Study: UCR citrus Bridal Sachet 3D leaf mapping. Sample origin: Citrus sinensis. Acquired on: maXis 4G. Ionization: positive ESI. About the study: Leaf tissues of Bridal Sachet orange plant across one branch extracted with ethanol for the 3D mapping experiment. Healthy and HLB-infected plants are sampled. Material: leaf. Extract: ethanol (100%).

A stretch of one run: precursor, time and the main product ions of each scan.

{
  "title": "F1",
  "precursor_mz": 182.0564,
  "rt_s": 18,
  "msms": [[182.0558, 100], [143.0150, 15], [119.0236, 13], [165.0490, 12], [122.0642, 10], [136.0763, 10], [165.0687, 10], [165.0348, 9], [171.0474, 8], [175.9818, 8], [145.0474, 7], [113.0063, 6], [161.0308, 6], [123.0393, 6], [159.9683, 6], [113.9629, 5], [163.0374, 5], [100.9421, 4]]
}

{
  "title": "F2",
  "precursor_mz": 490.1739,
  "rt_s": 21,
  "msms": [[148.0594, 100], [84.0439, 22], [325.0954, 16], [134.0422, 15], [87.0489, 15], [177.0562, 13], [193.0093, 13], [296.0450, 13], [150.0662, 13], [230.0580, 13], [301.1028, 13], [384.0722, 12], [333.0186, 12], [132.9899, 11], [401.0707, 11], [130.0486, 11], [151.0932, 11], [205.1050, 11], [246.1797, 11], [310.0561, 11], [181.9884, 10], [351.0332, 10], [228.1476, 10], [152.1018, 10], [381.0251, 10], [98.9763, 9], [143.0000, 9], [147.0210, 9]]
}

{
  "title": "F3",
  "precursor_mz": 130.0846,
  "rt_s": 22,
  "msms": [[130.0851, 100], [84.0836, 13], [88.9884, 2]]
}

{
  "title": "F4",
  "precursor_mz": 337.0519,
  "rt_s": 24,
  "msms": [[337.0480, 100], [179.9756, 12], [319.0286, 12], [188.9056, 9], [176.9836, 8], [189.0349, 8], [116.0711, 8], [162.0382, 8], [147.0438, 7], [202.9917, 7], [237.9272, 7], [127.0721, 7], [177.0225, 7], [188.0680, 7], [174.1138, 7], [85.0258, 6], [129.0217, 6], [291.0168, 6], [292.1097, 6]]
}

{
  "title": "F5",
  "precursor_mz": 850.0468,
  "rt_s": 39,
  "msms": [[807.9909, 100], [809.0086, 35], [640.0206, 14], [248.9904, 13], [574.0276, 13], [412.7846, 12], [443.9297, 12], [808.0740, 12], [471.0631, 11], [734.0418, 10], [156.0730, 10], [321.1084, 10], [346.9673, 10], [492.7682, 10], [421.1241, 10], [613.1519, 10], [469.9268, 9], [563.9741, 9], [330.9661, 8], [337.0517, 8], [592.9184, 8], [347.9667, 8], [349.0195, 8], [365.1011, 8], [479.8339, 8], [642.9258, 8], [177.0548, 7], [245.9274, 7]]
}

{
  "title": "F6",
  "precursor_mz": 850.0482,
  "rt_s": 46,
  "msms": [[808.0059, 100], [309.0672, 16], [246.9179, 15], [809.0021, 15], [145.0296, 13], [529.9850, 13], [251.0000, 12], [471.9554, 12], [164.9188, 12], [248.9283, 10], [771.0115, 10], [808.1005, 10], [399.9782, 10], [565.0452, 10], [591.0486, 10], [451.0847, 9], [369.0262, 9], [469.9686, 9], [188.0732, 8], [212.9104, 8], [435.1288, 8], [480.0064, 8], [208.9673, 7], [426.0111, 7], [523.9805, 7], [693.9920, 7], [808.9328, 7], [431.9929, 7]]
}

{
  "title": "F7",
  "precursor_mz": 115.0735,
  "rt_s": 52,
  "msms": [[115.0732, 100], [97.0657, 39]]
}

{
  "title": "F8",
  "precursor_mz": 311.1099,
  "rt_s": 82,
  "msms": [[91.0531, 100], [83.0474, 61], [311.1053, 17], [265.0636, 16], [119.0524, 15], [201.1003, 14], [203.0699, 14], [277.1333, 13], [105.0317, 12], [223.0909, 12], [202.0846, 11], [154.0848, 11], [215.0709, 11], [129.0156, 10], [189.0513, 10], [159.1203, 10], [210.0763, 10], [222.0785, 10], [257.0479, 10], [265.2541, 10], [207.0677, 9], [105.0675, 9], [113.0214, 9], [174.9855, 9], [121.0294, 8], [250.9892, 8], [293.8985, 8], [309.0686, 8]]
}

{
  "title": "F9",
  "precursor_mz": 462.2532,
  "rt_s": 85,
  "msms": [[283.1736, 100], [462.2535, 18], [133.0836, 16], [284.1755, 11], [89.0584, 11], [283.1138, 3]]
}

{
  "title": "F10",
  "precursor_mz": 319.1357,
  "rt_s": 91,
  "msms": [[319.1353, 100], [261.1277, 15], [277.1273, 5], [105.0333, 5], [302.1347, 4], [161.0601, 4], [227.0819, 3], [175.0037, 3], [255.0199, 3], [138.0957, 3], [231.1461, 3], [157.1216, 2], [317.1223, 2], [181.1172, 2], [147.0537, 2], [166.0475, 2], [246.0839, 2], [192.1068, 2], [233.1352, 2], [245.8681, 2], [317.2085, 2], [245.3075, 2], [160.1311, 2], [185.9867, 2], [86.0907, 1], [269.1266, 1], [267.0117, 1], [303.1356, 1]]
}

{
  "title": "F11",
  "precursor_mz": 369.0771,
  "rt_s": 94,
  "msms": [[177.0528, 100], [369.0796, 18], [153.1247, 16], [245.1036, 16], [207.0676, 10], [231.0481, 10], [215.0247, 9], [235.1135, 9], [176.9994, 8], [145.0514, 8], [149.0264, 8], [178.0080, 8], [135.1124, 8], [367.1342, 8], [148.0538, 8], [257.0325, 8], [306.0786, 7], [295.0985, 7], [135.0337, 7], [156.9587, 7], [281.0753, 7], [365.1533, 7], [140.0698, 6], [173.0642, 6], [205.0498, 6], [211.0939, 6], [235.1821, 6], [298.1191, 6]]
}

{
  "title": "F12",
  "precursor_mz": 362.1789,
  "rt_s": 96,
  "msms": [[125.0605, 100], [120.0796, 95], [223.1362, 93], [346.2575, 79], [149.0970, 66], [205.1161, 64], [135.0770, 62], [262.0103, 62], [203.1433, 60], [106.0370, 59], [123.1129, 59], [309.1224, 57], [95.0521, 55], [116.0674, 52], [121.0980, 50], [227.0547, 50], [81.0783, 48], [124.0756, 48], [140.0672, 47], [115.0516, 45], [305.1548, 45], [122.0796, 43], [343.1111, 43], [239.0730, 41], [79.0549, 40], [91.0511, 40], [121.0817, 40], [123.0414, 40]]
}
